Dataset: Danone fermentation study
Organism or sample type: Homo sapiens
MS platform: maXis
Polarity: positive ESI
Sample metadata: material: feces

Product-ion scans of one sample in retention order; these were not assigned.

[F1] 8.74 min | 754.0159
<peaks>
81.0295:6
87.0436:61
88.0480:6
101.0694:5
115.0783:7
117.0909:8
145.0834:7
203.1269:6
228.1330:4
229.1425:9
258.1637:14
287.1884:5
293.2009:5
309.2027:5
337.1027:17
338.1113:5
359.2167:4
365.1357:8
371.2391:4
399.2320:5
704.4783:6
704.9711:5
719.4802:5
733.4826:14
733.9905:11
735.0051:5
750.5141:6
750.5615:8
751.5646:25
752.0332:11
754.0174:100
</peaks>

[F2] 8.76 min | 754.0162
<peaks>
87.0435:49
99.0820:8
101.0736:6
117.0897:12
145.0849:8
157.1069:6
157.1218:9
175.1332:16
200.1207:9
203.1265:23
227.1304:8
233.1763:6
258.1667:20
261.1695:6
287.1855:9
316.7034:7
337.1038:32
341.1935:9
415.2337:9
476.2757:5
487.8357:6
591.3678:8
704.9521:6
707.4370:5
733.4875:14
733.9933:13
734.4943:9
748.5930:5
750.5186:8
750.5689:6
751.5337:57
752.0336:12
752.4734:7
754.0179:100
</peaks>

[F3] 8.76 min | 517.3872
<peaks>
233.1145:54
234.1198:4
235.1277:17
236.1298:2
337.1098:2
515.3528:14
515.4484:3
517.3855:100
</peaks>

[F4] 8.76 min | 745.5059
<peaks>
81.0288:6
87.0437:48
99.0792:8
101.0956:10
115.0725:8
117.0909:18
145.0843:6
200.1196:13
203.1266:11
229.1425:13
233.1720:7
273.1828:6
287.1902:8
306.2076:6
364.2473:6
380.2354:7
438.2806:10
447.2872:7
467.3066:17
505.3356:11
525.3478:9
554.3776:6
612.9207:6
679.4542:12
737.5012:9
737.8583:6
741.5890:11
742.5244:7
742.5765:9
743.1912:17
743.5262:30
743.8636:14
745.5168:100
</peaks>

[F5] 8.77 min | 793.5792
<peaks>
87.0457:20
99.0803:22
101.0959:22
108.0869:46
115.0760:33
116.0780:10
117.0903:100
135.1037:8
137.1046:22
145.0925:7
157.1220:24
159.1429:9
166.1266:14
175.1322:73
176.1372:14
195.1471:9
204.1531:47
233.1752:67
251.1835:11
262.1955:39
263.1991:8
289.1972:11
291.2171:30
291.7141:8
320.2447:9
337.1013:8
349.2575:14
367.2686:13
407.3067:11
541.3975:7
599.4483:7
609.5654:8
790.5867:9
791.5403:22
791.5851:20
792.0323:8
</peaks>

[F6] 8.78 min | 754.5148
<peaks>
81.0303:10
87.0443:43
99.0789:5
145.0830:6
149.1346:6
157.1217:6
175.1382:9
203.1306:8
229.1424:8
261.1129:5
337.1006:17
341.1739:5
365.1375:7
400.2405:5
411.3659:6
417.2444:6
476.2626:6
487.3523:6
517.3895:7
704.4752:8
733.4896:12
733.9796:8
734.4957:5
751.4446:5
751.5709:36
752.0327:12
752.4778:10
752.5355:14
752.5645:17
754.5184:100
</peaks>

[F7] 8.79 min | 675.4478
<peaks>
81.0314:6
95.0479:4
99.0826:7
123.0411:5
157.1220:7
206.1392:5
215.1740:5
257.2297:5
273.2084:4
299.2590:6
337.1039:34
357.2769:36
358.2800:8
365.1357:100
366.1411:15
417.2241:8
603.4457:4
652.9487:8
672.9628:19
673.4688:32
675.4464:56
</peaks>

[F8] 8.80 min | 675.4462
<peaks>
81.0298:4
87.0425:10
99.0791:6
101.0719:10
115.0796:5
149.1298:4
157.1223:6
161.1297:7
221.1546:6
227.1359:6
235.1675:6
247.1694:4
293.7021:5
295.1803:4
299.2572:6
333.1977:5
337.1019:61
338.1078:6
353.2283:4
357.2806:29
358.2755:4
365.1363:100
366.1397:16
626.4437:4
631.3997:6
637.7398:4
653.4464:5
672.4950:12
672.9755:13
673.4669:25
675.4526:62
</peaks>

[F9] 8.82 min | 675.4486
<peaks>
87.0451:6
99.0816:5
101.0737:5
157.1232:5
206.1423:5
337.1036:39
357.2785:7
365.1339:100
366.1403:9
672.4819:6
672.5164:6
672.9785:17
673.4644:22
675.4509:41
</peaks>

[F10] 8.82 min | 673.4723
<peaks>
99.0797:12
117.0931:14
157.1261:21
161.0716:12
179.1103:11
206.1436:11
215.1661:10
235.1622:18
264.1862:17
279.2325:13
291.2170:10
299.2537:10
300.2492:10
335.2130:13
337.1046:40
345.2649:10
357.2764:46
358.2860:15
363.2218:11
365.1404:44
370.2399:10
391.2348:16
411.3607:37
414.2737:13
459.2993:14
646.4781:10
652.4680:16
669.9346:40
670.4456:62
670.9373:12
670.9747:22
671.4093:12
671.4771:46
671.5072:61
671.9444:10
673.4673:100
</peaks>

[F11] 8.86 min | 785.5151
<peaks>
81.0321:3
87.0438:21
115.0750:3
117.0903:2
118.0932:2
145.0853:2
175.1311:2
184.0753:2
203.1275:3
215.1499:2
229.1445:2
233.1724:2
258.1650:5
285.1651:2
314.2291:2
316.2015:2
345.2303:2
359.2083:2
365.1346:3
445.2274:2
447.3134:2
469.3163:2
515.3510:2
591.3691:3
733.5085:3
740.0031:3
741.0048:2
762.5165:5
763.0090:7
763.5172:4
764.0162:2
782.8179:2
783.0345:32
783.4310:2
783.5388:29
785.5136:100
</peaks>

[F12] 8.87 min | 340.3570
<peaks>
97.1053:2
102.0938:1
135.1173:1
155.1094:1
156.1398:1
163.0734:7
226.2036:1
321.3177:2
322.3206:1
338.0290:1
338.1083:23
338.3446:7
340.3578:100
</peaks>

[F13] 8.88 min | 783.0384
<peaks>
81.0311:8
87.0435:58
88.0478:6
101.0949:6
115.0748:5
117.0929:4
121.1069:4
157.1201:5
203.1271:16
299.1429:5
365.1412:5
419.2715:4
464.2740:5
485.2826:5
503.2564:4
636.7131:4
710.4736:5
733.5019:10
762.5187:22
763.0166:16
763.5193:7
764.4952:4
779.4377:7
779.5259:23
779.5952:7
780.5574:18
780.6563:5
781.0644:10
783.0356:100
</peaks>

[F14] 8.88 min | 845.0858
<peaks>
81.0316:2
99.0802:1
115.0678:2
117.0914:4
118.0950:2
175.1303:1
186.1250:1
233.1723:2
273.1851:2
277.1411:1
337.1039:1
365.1365:4
389.2652:1
445.2661:2
447.2874:1
487.3182:2
505.3393:3
563.3764:2
564.3762:2
621.4139:3
666.6228:2
680.4595:1
684.6476:1
779.3445:2
795.5648:2
834.1167:2
841.5642:7
841.6746:2
841.9136:3
842.1060:16
842.2497:2
842.5142:2
842.6091:19
843.1111:8
843.5797:9
845.0833:100
</peaks>

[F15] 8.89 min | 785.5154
<peaks>
87.0442:24
117.0896:3
145.0828:1
175.1333:2
200.1188:2
203.1245:4
229.1411:2
243.1538:2
258.1655:2
261.1624:2
341.1907:3
475.2835:2
632.9330:2
733.4841:1
733.9908:2
740.0034:1
762.5128:6
763.0118:3
763.5170:8
766.5063:2
781.5125:3
781.5665:2
783.0387:32
783.5400:28
785.5152:100
</peaks>

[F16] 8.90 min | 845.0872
<peaks>
81.0312:1
87.0436:2
99.0790:2
115.0767:1
117.0876:2
175.1317:3
215.1481:1
233.1693:1
244.1653:1
255.1562:1
273.1887:1
331.2118:1
389.2505:3
447.2892:1
505.3331:2
563.3790:2
621.4102:2
679.4523:2
680.4647:1
684.6555:1
737.5042:2
777.5209:1
795.5488:2
833.6036:1
834.0880:1
834.6023:1
840.9136:1
841.2272:2
841.5797:4
841.9042:2
842.1028:13
842.2433:1
842.5090:1
842.6057:17
843.1130:9
845.0860:100
</peaks>

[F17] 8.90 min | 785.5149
<peaks>
81.0330:4
87.0440:18
101.0978:2
108.0863:2
117.0908:4
175.1347:2
189.1271:1
200.1219:3
203.1257:3
229.1437:1
258.1654:1
287.6889:2
319.2022:3
359.1964:2
365.1323:2
371.2404:2
375.2458:2
445.2347:2
533.3204:2
675.9321:1
733.4977:2
733.9880:4
739.5168:2
762.5138:7
763.0173:3
763.5239:3
781.5246:4
781.5788:2
782.6154:1
782.9408:2
783.0407:30
783.4454:2
783.5386:29
783.8878:1
785.5170:100
</peaks>

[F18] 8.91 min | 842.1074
<peaks>
115.0758:6
117.0903:25
175.1326:21
186.1195:5
215.1463:11
233.1735:17
244.1672:7
262.2534:5
273.1910:9
302.2079:14
331.2104:7
331.2236:8
389.2488:7
447.2935:14
505.3330:5
506.3334:6
534.3776:5
563.3744:14
564.3969:5
604.4152:5
621.4155:11
622.4354:6
679.4596:10
737.4994:6
738.5019:5
795.5329:11
835.6005:5
839.5651:13
839.6218:9
839.9258:8
840.1359:11
840.5791:5
842.1039:100
</peaks>

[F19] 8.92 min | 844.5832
<peaks>
117.0890:4
157.1027:1
175.1317:2
176.1357:1
186.1217:1
233.1771:2
244.1668:2
291.2178:1
302.2088:1
365.1283:1
389.2527:1
447.2921:2
505.3364:2
506.3312:1
563.3788:3
621.4187:2
679.4619:2
737.5019:2
795.5563:1
833.6031:1
834.0974:1
834.5975:1
840.6332:1
840.9036:1
841.1078:1
841.2348:2
841.5869:3
841.9164:1
842.1052:19
842.5114:1
842.6072:20
844.5837:100
</peaks>

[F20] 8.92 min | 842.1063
<peaks>
81.0303:6
99.0811:7
115.0739:7
117.0926:13
157.1215:9
175.1315:15
186.1209:8
215.1405:6
233.1690:7
244.1645:9
273.1819:8
313.1959:7
332.2313:5
360.2509:5
371.2403:5
389.2492:15
447.2938:21
505.3371:13
506.3315:7
563.3754:14
621.4167:11
622.4188:9
677.4410:8
679.4560:16
680.4534:7
681.4703:6
737.4953:11
795.5479:15
833.5806:7
834.0936:9
839.5793:15
839.6254:15
840.1252:10
842.1046:100
</peaks>

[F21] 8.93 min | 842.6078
<peaks>
81.0311:9
87.0444:10
99.0803:7
117.0904:30
175.1321:21
215.1417:7
233.1737:8
244.1649:10
273.1889:10
331.2182:8
371.2423:8
389.2512:25
447.2919:21
505.3365:22
506.3388:6
563.3775:24
603.4153:8
621.4180:27
679.4619:21
680.4653:9
737.5045:25
738.5042:8
795.5388:13
796.5438:8
833.5858:12
834.0927:8
834.5950:8
839.5680:11
839.6107:15
840.1239:16
840.5964:7
840.6246:6
840.9023:8
841.0925:17
842.6060:100
</peaks>

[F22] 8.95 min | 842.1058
<peaks>
81.0306:8
99.0821:8
115.0747:7
117.0916:11
157.1219:7
175.1324:13
215.1448:9
233.1742:8
244.1638:11
273.1863:7
302.2108:14
331.2095:8
360.2496:9
371.2374:7
387.2344:6
389.2518:18
447.2902:22
503.3169:5
505.3384:24
563.3778:24
564.3889:6
621.4188:16
622.4218:6
679.4547:19
680.4535:7
735.4931:6
737.4967:13
795.5482:10
796.5505:7
833.5942:7
834.0842:8
839.5643:9
839.6296:12
840.1301:10
840.5903:8
842.1039:100
</peaks>

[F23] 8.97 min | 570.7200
<peaks>
81.0309:4
186.1255:4
197.1180:6
233.1748:3
247.8354:3
273.1794:4
282.2834:6
283.2600:3
283.2840:5
284.2851:6
309.3350:3
310.3156:3
311.3135:16
312.3153:8
337.1033:3
380.2404:3
389.2617:3
445.2729:5
563.3803:8
564.3821:4
567.4572:3
567.5676:9
568.4678:3
568.5052:3
568.5770:3
568.6092:3
570.7183:100
</peaks>

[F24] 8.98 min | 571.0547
<peaks>
153.0582:5
157.1017:4
157.1212:4
186.1235:8
215.1444:6
233.1746:6
244.1617:6
247.8301:10
282.2816:4
283.2928:4
284.2838:8
285.2851:4
303.2104:4
310.3121:8
311.3088:6
312.3160:16
313.1958:4
389.2343:6
438.2766:5
487.3315:4
496.3309:4
545.3701:5
567.5768:10
568.5749:8
569.3096:4
571.0508:100
</peaks>

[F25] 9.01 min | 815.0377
<peaks>
81.0311:5
87.0441:29
99.0798:7
115.0762:7
117.0893:7
175.1299:7
186.1244:5
203.1252:4
215.1473:3
229.1423:4
258.1603:6
262.2035:3
344.9022:3
409.2708:3
417.2430:8
429.2835:3
438.2909:4
467.3138:4
505.3392:3
554.3734:4
563.3809:3
587.5488:3
621.4172:4
652.5875:3
747.4966:3
791.5253:9
792.0281:7
792.5378:6
793.0364:3
811.5653:4
811.6222:10
812.0607:35
812.5590:30
813.0637:21
813.4924:4
815.0381:100
</peaks>

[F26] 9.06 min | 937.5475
<peaks>
191.1008:1
277.2271:1
287.0475:2
337.1010:3
365.1832:2
599.4158:1
619.4551:1
621.2348:1
623.2948:1
695.3043:2
705.3624:2
741.3408:1
751.3542:4
769.3637:2
779.4344:2
805.3839:2
807.4064:6
835.4824:2
842.4968:3
843.5026:2
858.5721:1
879.9291:2
880.2289:2
881.4803:3
882.5027:2
933.6373:2
933.6772:2
934.1763:1
934.6840:3
935.3831:2
935.5361:19
937.5471:100
</peaks>

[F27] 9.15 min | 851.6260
<peaks>
87.0425:28
99.0795:27
101.0956:30
108.0853:41
115.0737:13
117.0906:96
137.1074:32
157.1231:28
159.1341:17
175.1338:100
176.1336:11
195.1467:15
204.1510:41
224.1756:11
231.1562:10
233.1751:96
234.1771:9
251.1837:11
262.1942:48
271.1989:11
291.2188:39
291.7195:17
307.2572:14
320.2328:10
349.2506:11
367.2679:18
378.2916:9
425.3172:14
483.3493:11
541.3991:13
773.5700:12
808.0021:12
835.5833:9
849.6004:18
849.6895:11
851.6240:17
</peaks>

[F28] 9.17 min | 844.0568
<peaks>
81.0317:4
87.0442:18
99.0802:3
115.0729:3
145.0819:4
157.1201:2
175.1333:4
200.1194:2
203.1299:4
229.1436:3
255.1561:3
258.1616:4
338.1069:2
371.2384:3
417.2530:4
429.2849:2
473.2860:2
554.3649:2
563.3773:2
591.3855:2
679.4676:2
791.5289:3
792.0423:2
820.5490:6
821.0541:12
821.5737:3
840.5681:3
840.5949:3
840.9058:2
841.0804:29
841.2485:4
841.5790:41
841.9153:8
842.0820:21
842.2295:8
844.0600:100
</peaks>

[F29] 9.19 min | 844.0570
<peaks>
81.0315:8
87.0440:15
117.0886:2
175.1326:2
229.1429:2
258.1618:3
365.1306:2
820.5580:5
821.0568:6
821.5567:3
840.2601:3
840.6043:3
840.9026:5
841.0795:38
841.2322:3
841.5775:45
841.9224:9
842.0836:21
842.2503:3
844.0598:100
</peaks>

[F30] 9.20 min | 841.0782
<peaks>
81.0308:14
87.0437:54
99.0791:10
101.0988:6
175.1311:9
203.1283:15
261.1690:8
525.3518:6
527.4178:5
591.3702:10
632.4103:5
649.4172:6
791.5392:8
792.0235:11
820.5538:40
821.0576:35
821.5562:14
822.0678:7
822.6884:8
837.0620:8
837.5735:12
838.5973:23
839.1086:21
841.0806:100
</peaks>

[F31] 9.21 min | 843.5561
<peaks>
87.0440:10
101.0953:2
145.0891:2
175.1356:3
200.1194:2
203.1259:4
229.1426:3
244.1668:2
255.1594:2
261.1725:2
677.5157:2
756.4864:2
791.5417:2
820.5574:5
821.0590:4
821.5535:2
839.6057:6
839.9186:2
840.1131:2
840.2572:3
840.5997:2
840.9204:3
841.0781:31
841.2365:4
841.5787:40
841.9186:8
843.5576:100
</peaks>

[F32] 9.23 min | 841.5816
<peaks>
81.0308:7
87.0435:30
99.0788:7
117.0907:16
203.1279:12
233.1746:8
261.1718:5
285.2062:6
417.2416:5
429.2725:5
527.4078:7
533.3416:5
591.3642:7
705.4065:5
707.4561:5
791.5244:8
795.5289:7
820.5497:22
821.0527:18
822.6845:5
823.5314:5
837.9497:5
838.6070:23
839.1000:9
839.2393:10
839.2835:8
839.5991:29
839.9255:11
841.5828:100
</peaks>

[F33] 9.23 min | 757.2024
<peaks>
81.0308:24
87.0433:67
99.0796:37
115.0736:24
117.0905:100
157.1237:47
175.1327:41
186.1206:30
200.1207:30
233.1756:39
244.1660:33
248.1673:24
286.8607:28
291.2138:32
331.2119:25
409.2678:46
409.7838:23
438.2863:32
447.2874:61
466.3097:23
467.3153:27
495.3287:27
496.3309:51
496.8296:28
505.3355:35
525.3483:41
554.3699:25
554.8740:26
563.3821:41
612.4145:32
621.4148:40
679.4669:42
737.5045:65
754.5157:28
755.5544:32
755.5986:28
</peaks>

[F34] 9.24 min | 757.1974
<peaks>
81.0306:51
87.0424:72
99.0809:100
101.0956:52
115.0752:41
117.0924:73
157.1021:38
157.1217:77
175.1325:54
215.1470:50
233.1738:35
244.1663:38
267.1785:40
273.1927:44
302.2080:36
305.8647:31
325.2234:40
371.2351:34
389.2473:37
409.2650:62
409.7703:43
438.2892:53
447.2912:63
467.3119:70
467.8131:38
496.3319:86
505.3351:49
525.3447:47
554.3696:36
563.3783:46
621.4290:51
679.4446:41
737.5009:31
754.5200:32
755.5145:44
755.5406:46
</peaks>

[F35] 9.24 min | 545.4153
<peaks>
101.0691:4
163.0574:5
170.1098:4
171.1196:3
175.1249:7
175.1485:4
193.1231:4
194.1256:4
200.1438:5
207.7852:3
217.1984:5
220.1592:6
223.1338:3
227.1975:4
233.1164:42
235.1278:4
241.1548:4
243.1823:5
251.1257:6
261.1407:9
263.1144:3
289.1959:4
299.2583:4
337.1059:8
408.2629:4
413.3779:5
444.6906:4
480.5099:4
514.5542:4
524.4996:6
529.4623:4
542.3633:4
542.4093:7
542.4440:4
543.4268:11
545.4161:100
</peaks>

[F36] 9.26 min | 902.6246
<peaks>
99.0807:6
117.0851:3
133.0925:2
155.1042:2
157.1185:2
166.1285:2
175.1352:2
197.1285:2
233.1756:4
275.3397:2
331.2227:2
448.2316:2
506.3170:2
561.3621:2
563.3832:2
621.4162:2
679.4603:3
734.5396:8
735.5304:4
736.5449:2
737.5065:4
798.5419:2
814.5461:3
853.5820:3
895.5149:2
898.6117:3
898.6783:2
899.5817:6
899.6729:16
899.7328:3
899.9472:2
900.1497:28
900.5734:5
900.6591:22
902.6251:100
</peaks>

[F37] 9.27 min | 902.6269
<peaks>
81.0312:1
87.0436:2
99.0811:1
115.0749:4
117.0893:5
157.1238:1
175.1337:3
233.1794:2
244.1638:1
291.2183:1
302.2120:2
389.2463:1
390.2519:1
447.2817:1
505.3381:4
563.3779:2
564.3860:1
592.4230:1
621.4197:2
679.4628:3
732.6453:1
734.5320:3
737.5079:3
795.5476:2
796.5521:2
853.5799:1
878.5814:1
898.5971:1
898.6754:3
899.1359:2
899.6210:5
899.6826:6
900.0587:2
900.1454:20
900.6500:25
902.6259:100
</peaks>

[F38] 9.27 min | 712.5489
<peaks>
117.0901:15
123.0810:12
149.1313:13
159.1195:13
161.1287:12
163.1494:16
183.1173:14
199.1472:26
215.1759:14
229.1623:13
243.1807:12
245.1568:29
262.2484:14
263.2410:17
279.2142:15
280.2618:20
298.2851:12
309.2575:57
310.2646:27
319.2407:13
337.2490:53
338.2536:16
355.2641:94
356.2631:15
366.1418:18
412.2803:21
430.2959:100
431.3029:34
674.6370:12
692.6536:21
693.6638:21
709.4833:12
709.5612:17
710.4891:16
710.6680:61
712.5558:89
</peaks>

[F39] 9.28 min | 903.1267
<peaks>
99.0802:1
115.0765:1
117.0894:4
175.1324:2
186.1224:1
215.1473:2
233.1744:3
273.1827:2
291.2204:1
302.2025:1
389.2507:2
429.2861:1
447.2945:2
505.3301:2
506.3525:1
563.3769:1
621.4134:1
679.4647:2
680.4633:1
681.4697:1
732.6498:1
734.5212:1
737.5021:3
795.5355:2
853.5819:2
892.6365:1
899.1060:1
899.1446:2
899.6718:4
900.1498:22
900.5394:2
900.6475:20
900.9354:1
901.1460:10
901.6246:16
903.1254:100
</peaks>

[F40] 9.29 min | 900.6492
<peaks>
87.0440:12
99.0784:8
117.0909:37
175.1340:18
233.1779:6
302.2053:8
389.2474:13
445.2788:8
447.2914:16
448.3036:6
505.3334:10
561.3575:7
563.3745:22
621.4155:15
679.4662:14
680.4560:7
737.5209:13
738.5007:8
795.5456:15
815.5892:6
841.5873:7
841.9186:14
842.2516:9
853.5802:14
873.0917:7
891.6252:8
892.1294:8
896.6596:7
896.6977:7
897.5755:9
897.6704:14
898.1543:7
898.6625:10
899.0219:6
899.1349:15
900.6505:100
</peaks>
